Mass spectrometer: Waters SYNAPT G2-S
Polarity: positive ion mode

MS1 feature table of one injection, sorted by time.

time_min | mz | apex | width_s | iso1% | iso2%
9.06 | 242.845 | 6.5e2 | 81 | - | -
9.14 | 363.246 | 2.0e3 | 15 | - | -
9.14 | 315.226 | 8.8e2 | 15 | - | -
9.14 | 311.216 | 7.4e2 | 28 | - | -
9.14 | 282.276 | 7.1e2 | 15 | - | -
9.14 | 216.125 | 5.0e2 | 41 | - | -
9.14 | 277.174 | 3.7e2 | 107 | - | -
9.14 | 235.204 | 3.3e2 | 112 | - | -
9.14 | 164.928 | 3.1e2 | 56 | - | -
9.20 | 305.241 | 1.1e3 | 32 | 27 | -
9.20 | 399.209 | 8.0e2 | 16 | - | -
9.20 | 307.220 | 7.5e2 | 20 | - | -
9.20 | 118.064 | 4.2e2 | 137 | - | -
9.20 | 575.404 | 4.1e2 | 40 | - | -
9.20 | 138.053 | 4.0e2 | 51 | - | -
9.20 | 345.235 | 3.7e2 | 56 | - | -
9.20 | 605.544 | 2.5e2 | 36 | - | -
9.20 | 325.195 | 2.2e2 | 53 | - | -
9.20 | 393.288 | 2.2e2 | 32 | - | -
9.26 | 677.469 | 1.2e3 | 15 | - | -
9.26 | 467.302 | 8.1e2 | 15 | - | -
9.26 | 114.091 | 3.7e2 | 92 | - | -
9.26 | 339.153 | 3.1e2 | 48 | - | -
9.26 | 249.180 | 3.0e2 | 45 | - | -
9.34 | 429.313 | 2.1e3 | 20 | - | -
9.34 | 536.154 | 8.9e2 | 16 | - | -
9.34 | 333.272 | 8.7e2 | 36 | - | -
9.34 | 473.338 | 6.9e2 | 25 | - | -
9.34 | 128.952 | 5.2e2 | 40 | - | -
9.34 | 302.075 | 3.3e2 | 67 | - | -
9.34 | 368.866 | 3.3e2 | 108 | - | -
9.34 | 524.816 | 3.2e2 | 48 | - | -
9.34 | 361.232 | 2.8e2 | 61 | - | -
9.34 | 374.300 | 2.6e2 | 23 | - | -
9.39 | 171.147 | 2.1e3 | 84 | 15 | -
9.39 | 114.065 | 1.4e3 | 92 | - | -
9.39 | 360.241 | 1.1e3 | 36 | 26 | -
9.39 | 557.085 | 9.4e2 | 16 | - | -
9.39 | 224.027 | 7.7e2 | 51 | - | -
9.39 | 233.075 | 6.4e2 | 92 | - | -
